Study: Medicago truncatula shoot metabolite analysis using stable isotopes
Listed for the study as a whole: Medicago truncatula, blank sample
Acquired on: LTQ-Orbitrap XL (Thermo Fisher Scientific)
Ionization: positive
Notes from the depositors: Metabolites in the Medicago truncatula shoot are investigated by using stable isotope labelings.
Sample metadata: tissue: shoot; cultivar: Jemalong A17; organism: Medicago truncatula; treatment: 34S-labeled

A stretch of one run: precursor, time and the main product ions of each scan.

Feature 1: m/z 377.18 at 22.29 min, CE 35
# LARGE [30-100%]
231.05 340.93
# MEDIUM [10-30%]
127.00 249.00 297.20 323.06 345.18 358.53 359.17
# SMALL [0-10%]
129.12 187.11 213.11 233.22 236.50 237.23 315.24 333.29 368.06

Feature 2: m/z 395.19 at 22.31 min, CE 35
# LARGE [30-100%]
376.94
# MEDIUM [10-30%]
231.11 249.12 359.09
# SMALL [0-10%]
127.10 129.16 147.06 333.19 340.93 351.12

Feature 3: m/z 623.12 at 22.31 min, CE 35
# LARGE [30-100%]
271.17
# MEDIUM [10-30%]
447.16

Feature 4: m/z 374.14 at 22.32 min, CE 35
# LARGE [30-100%]
321.01 338.98
# MEDIUM [10-30%]
126.97 217.16 230.99 249.05 303.02
# SMALL [0-10%]
144.98 171.14 189.08 195.02 199.08 230.33 235.02 248.28 266.05 320.34 356.18

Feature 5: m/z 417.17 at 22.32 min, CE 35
# LARGE [30-100%]
373.25
# SMALL [0-10%]
227.20 331.25 355.28

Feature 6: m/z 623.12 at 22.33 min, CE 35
# LARGE [30-100%]
271.12
# MEDIUM [10-30%]
272.10 447.14
# SMALL [0-10%]
448.23

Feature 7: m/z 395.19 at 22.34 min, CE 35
# LARGE [30-100%]
376.93
# MEDIUM [10-30%]
231.05 248.94 351.22 359.00
# SMALL [0-10%]
127.02 129.06 147.03 309.16 333.24 341.03

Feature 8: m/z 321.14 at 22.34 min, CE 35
# LARGE [30-100%]
182.08
# MEDIUM [10-30%]
302.97
# SMALL [0-10%]
164.20

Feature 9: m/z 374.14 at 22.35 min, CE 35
# LARGE [30-100%]
321.05 339.01
# MEDIUM [10-30%]
127.01 217.12 231.00 234.80 249.17 303.14 320.41 338.36 356.26
# SMALL [0-10%]
145.03 157.17 171.08 175.14 189.10 195.05 199.07 248.30 266.15 328.33 355.23

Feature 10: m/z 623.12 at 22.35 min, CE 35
# LARGE [30-100%]
271.12 272.12 448.25
# SMALL [0-10%]
447.17

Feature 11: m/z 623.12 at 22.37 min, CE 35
# LARGE [30-100%]
271.13
# MEDIUM [10-30%]
272.07 447.13
# SMALL [0-10%]
448.14

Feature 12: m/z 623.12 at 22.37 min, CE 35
# LARGE [30-100%]
271.15 272.19 448.15
# MEDIUM [10-30%]
447.15

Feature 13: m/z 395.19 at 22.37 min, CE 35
# LARGE [30-100%]
376.99
# MEDIUM [10-30%]
231.03 249.16 351.19
# SMALL [0-10%]
147.13 309.24 333.30 335.16 340.99 359.35 363.04

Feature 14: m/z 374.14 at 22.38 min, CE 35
# LARGE [30-100%]
320.92 338.90 356.22
# MEDIUM [10-30%]
127.09 216.96 231.02 249.06 328.21 355.20
# SMALL [0-10%]
149.08 171.15 175.15 189.09 195.06 199.14 213.07 234.98 248.25 266.20 302.76 303.37 310.35

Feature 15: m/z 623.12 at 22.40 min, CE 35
# LARGE [30-100%]
271.13
# MEDIUM [10-30%]
272.18 447.16
# SMALL [0-10%]
448.14

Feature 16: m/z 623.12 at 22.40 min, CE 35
# LARGE [30-100%]
271.10 272.14 448.18
# MEDIUM [10-30%]
447.14

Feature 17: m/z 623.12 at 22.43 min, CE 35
# LARGE [30-100%]
271.13
# MEDIUM [10-30%]
272.12 447.19
# SMALL [0-10%]
448.29

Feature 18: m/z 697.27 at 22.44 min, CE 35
# LARGE [30-100%]
528.25 661.50 662.37 664.49 665.44 679.25
# MEDIUM [10-30%]
535.18 539.27 540.24 557.31 647.13 678.48
# SMALL [0-10%]
287.03 345.21 449.21 490.22 556.28 558.41 643.14 646.14 660.57 663.74

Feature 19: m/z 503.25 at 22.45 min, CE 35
# LARGE [30-100%]
191.10 209.07 371.04 485.29
# MEDIUM [10-30%]
457.15 459.26 484.41
# SMALL [0-10%]
173.29 255.21 323.23 340.68 353.12 366.21 367.25 370.38 421.82 443.18 471.32 487.09 494.06

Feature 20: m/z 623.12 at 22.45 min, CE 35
# LARGE [30-100%]
271.22 272.18
# MEDIUM [10-30%]
447.26 448.28

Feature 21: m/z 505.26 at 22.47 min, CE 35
# LARGE [30-100%]
211.15 373.00
# MEDIUM [10-30%]
193.12
# SMALL [0-10%]
175.24

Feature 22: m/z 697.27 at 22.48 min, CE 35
# LARGE [30-100%]
662.28 664.16 665.30 679.14
# MEDIUM [10-30%]
345.18 528.12 535.16 539.26 540.29 661.25 678.16
# SMALL [0-10%]
271.08 449.35 556.57 557.33 599.30 641.28 643.31 646.26 653.29 660.35 680.34

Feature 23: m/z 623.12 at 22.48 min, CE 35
# LARGE [30-100%]
271.12
# MEDIUM [10-30%]
447.16

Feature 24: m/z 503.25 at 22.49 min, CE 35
# LARGE [30-100%]
209.08 370.91 485.19
# MEDIUM [10-30%]
191.09 255.21 457.22 458.64 459.41 471.19
# SMALL [0-10%]
316.46 323.05 340.86 367.14 370.30 380.06 391.22 415.68 442.74 467.07 473.14 493.57 494.39

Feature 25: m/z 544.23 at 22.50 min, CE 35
# LARGE [30-100%]
512.17
# MEDIUM [10-30%]
526.09
# SMALL [0-10%]
494.18 500.43 527.69 528.48 534.88

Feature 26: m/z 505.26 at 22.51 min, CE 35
# LARGE [30-100%]
211.16 373.03
# MEDIUM [10-30%]
193.21
# SMALL [0-10%]
175.26

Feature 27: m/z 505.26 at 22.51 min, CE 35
# LARGE [30-100%]
211.16 373.21 374.17 488.35
# MEDIUM [10-30%]
193.21 212.20 315.16 355.23 372.53 461.27 487.21
# SMALL [0-10%]
175.19 176.24 194.25 241.21 325.32 343.11 408.71 449.38 450.43 462.30 474.35

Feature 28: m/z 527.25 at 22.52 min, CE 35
# LARGE [30-100%]
395.26
# MEDIUM [10-30%]
275.19 335.18 494.27 495.25
# SMALL [0-10%]
317.12 396.38 483.42 509.27

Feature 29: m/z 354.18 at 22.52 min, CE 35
# LARGE [30-100%]
231.06 318.94
# MEDIUM [10-30%]
248.92 300.94 318.33
# SMALL [0-10%]
105.06 126.97 336.30

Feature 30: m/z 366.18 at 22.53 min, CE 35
# LARGE [30-100%]
331.00
# MEDIUM [10-30%]
231.08 249.08 313.01 330.36
# SMALL [0-10%]
127.07 187.10 248.46

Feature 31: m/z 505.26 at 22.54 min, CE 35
# LARGE [30-100%]
211.27 373.03
# MEDIUM [10-30%]
193.22
# SMALL [0-10%]
175.17 210.65

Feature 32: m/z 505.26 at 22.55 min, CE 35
# LARGE [30-100%]
211.12 212.20 373.06 374.10
# MEDIUM [10-30%]
193.13 205.21 461.65 462.50 474.11 487.45 488.25
# SMALL [0-10%]
175.21 194.14 223.25 241.18 343.72 367.28 450.24 469.25 478.22 489.96 497.11

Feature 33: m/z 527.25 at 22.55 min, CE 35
# LARGE [30-100%]
395.27 494.21 495.32
# MEDIUM [10-30%]
275.22 335.20
# SMALL [0-10%]
317.21 396.37 483.32 509.25

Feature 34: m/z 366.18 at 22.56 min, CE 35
# LARGE [30-100%]
330.91
# MEDIUM [10-30%]
231.05 248.92 312.94
# SMALL [0-10%]
127.07 187.02 348.42

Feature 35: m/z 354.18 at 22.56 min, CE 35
# LARGE [30-100%]
230.99 318.99
# MEDIUM [10-30%]
249.07 300.92 318.36
# SMALL [0-10%]
105.04 127.03 248.34 266.12 308.10 312.22 336.30

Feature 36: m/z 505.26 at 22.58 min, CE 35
# LARGE [30-100%]
211.18 373.01
# SMALL [0-10%]
175.28 193.24

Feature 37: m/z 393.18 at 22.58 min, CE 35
# LARGE [30-100%]
145.03 149.08 150.00 349.13 357.14 360.49 374.36 375.28 376.59 383.85
# MEDIUM [10-30%]
127.07 167.12 208.11 231.08 249.03 278.92 279.97 281.28 329.10 331.22 361.23 377.35

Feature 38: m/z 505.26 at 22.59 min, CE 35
# LARGE [30-100%]
211.12 212.22 373.07 374.08
# MEDIUM [10-30%]
175.21 193.00 461.38 462.40 474.40 487.59 488.23 488.86 496.70
# SMALL [0-10%]
194.18 205.17 223.13 241.27 450.24 460.24 471.01 478.32 490.17

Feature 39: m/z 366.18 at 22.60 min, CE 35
# LARGE [30-100%]
330.95
# MEDIUM [10-30%]
231.06 248.95 313.01
# SMALL [0-10%]
127.08 169.15 186.97 348.22 357.05

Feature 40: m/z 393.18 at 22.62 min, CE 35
# LARGE [30-100%]
144.98 148.99 150.06 375.11
# MEDIUM [10-30%]
127.01 166.96 260.61 279.05 280.06 373.29 374.30 376.15 376.96 377.78 383.11
# SMALL [0-10%]
167.99 249.19 261.69 281.15 347.11 357.16 361.21

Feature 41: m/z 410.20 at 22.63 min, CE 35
# LARGE [30-100%]
127.08 321.14 392.23 392.97
# MEDIUM [10-30%]
366.20 374.43 375.20 391.43 401.09
# SMALL [0-10%]
145.05 248.29 269.26 310.29 322.68 328.79 340.43 354.36 365.27 367.11 378.17 389.66 402.10

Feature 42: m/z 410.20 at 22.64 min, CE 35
# LARGE [30-100%]
320.96 338.75
# MEDIUM [10-30%]
377.16 394.54
# SMALL [0-10%]
231.07 302.92 317.21 320.34 393.30 402.88

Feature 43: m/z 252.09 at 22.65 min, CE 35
# LARGE [30-100%]
206.14 234.03
# MEDIUM [10-30%]
233.37
# SMALL [0-10%]
207.15 235.06

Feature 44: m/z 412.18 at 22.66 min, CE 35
# LARGE [30-100%]
321.03 338.94 377.01
# MEDIUM [10-30%]
320.38 338.20 393.40 394.34
# SMALL [0-10%]
231.04 249.06 302.96 317.26 324.38 394.97 395.82

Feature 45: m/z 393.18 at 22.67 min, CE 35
# LARGE [30-100%]
149.04 357.13 361.24 375.27 376.61
# MEDIUM [10-30%]
145.20 150.02 230.97 347.25 348.95 374.44 377.39 383.69 384.35
# SMALL [0-10%]
208.23 280.20 281.38 329.09 331.19 339.00 344.19 360.55

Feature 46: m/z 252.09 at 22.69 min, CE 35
# LARGE [30-100%]
206.10 234.02
# SMALL [0-10%]
207.14 235.05

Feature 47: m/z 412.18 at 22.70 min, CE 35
# LARGE [30-100%]
320.97 338.92 377.03
# MEDIUM [10-30%]
303.13 393.36 394.28 394.94
# SMALL [0-10%]
229.15 231.04 249.10 306.91 320.28 337.51 366.20 368.23 380.19 389.98 395.60 403.08

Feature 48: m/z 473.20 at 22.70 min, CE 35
# LARGE [30-100%]
455.19
# MEDIUM [10-30%]
207.22 225.27
# SMALL [0-10%]
189.13 223.25 224.28 383.16 429.10 437.17

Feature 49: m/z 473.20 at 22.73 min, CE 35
# LARGE [30-100%]
455.28
# MEDIUM [10-30%]
207.22 225.27
# SMALL [0-10%]
189.21 223.26 224.44 383.22 429.38

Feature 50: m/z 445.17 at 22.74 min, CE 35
# LARGE [30-100%]
197.14
# MEDIUM [10-30%]
179.14
# SMALL [0-10%]
231.01 401.34 409.28 427.26

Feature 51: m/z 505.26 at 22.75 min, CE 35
# LARGE [30-100%]
348.28 373.10 461.46
# MEDIUM [10-30%]
211.16 460.78 473.22 486.28 487.26 496.02
# SMALL [0-10%]
257.27 343.14 382.27 416.29 417.25 438.64 441.15 443.20 459.25 472.22 483.20 489.07

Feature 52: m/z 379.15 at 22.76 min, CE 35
# LARGE [30-100%]
347.16 361.09

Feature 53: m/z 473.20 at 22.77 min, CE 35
# LARGE [30-100%]
455.22
# MEDIUM [10-30%]
207.20 225.19 429.36
# SMALL [0-10%]
223.12 224.08 383.12 427.26 437.31 464.05

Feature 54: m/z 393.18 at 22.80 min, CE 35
# LARGE [30-100%]
145.03 149.04 229.23 357.07 374.94
# MEDIUM [10-30%]
127.07 150.14 167.04 231.13 260.84 278.97 280.03 376.06 382.64
# SMALL [0-10%]
213.15 230.30 331.21 339.13 373.25 376.77 377.47 383.75

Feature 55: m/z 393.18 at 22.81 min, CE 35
# LARGE [30-100%]
248.97 376.86
# MEDIUM [10-30%]
230.98 359.07
# SMALL [0-10%]
127.09 129.01 146.37 147.01 233.21 333.13 341.03 375.73 378.58 385.56 386.44

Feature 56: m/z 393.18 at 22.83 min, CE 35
# LARGE [30-100%]
145.02 149.05 375.11
# MEDIUM [10-30%]
126.99 229.21 357.17 374.47
# SMALL [0-10%]
150.00 167.03 213.11 231.10 249.12 260.40 279.07 280.07 339.13 376.29 383.77

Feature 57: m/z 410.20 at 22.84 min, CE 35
# LARGE [30-100%]
392.93
# SMALL [0-10%]
374.99

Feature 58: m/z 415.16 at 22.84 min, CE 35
# LARGE [30-100%]
371.22
# SMALL [0-10%]
311.25 329.23 397.27

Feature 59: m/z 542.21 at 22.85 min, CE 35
# LARGE [30-100%]
510.19
# MEDIUM [10-30%]
303.24 335.14 524.19
# SMALL [0-10%]
492.29 506.37

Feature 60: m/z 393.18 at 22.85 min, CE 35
# LARGE [30-100%]
249.06 377.03
# MEDIUM [10-30%]
144.98 231.14 359.07 376.21
# SMALL [0-10%]
127.17 129.11 146.20 147.05 215.08 230.53 233.08 307.39 324.29 333.30 341.36 358.02 363.20 378.36 379.13 385.86
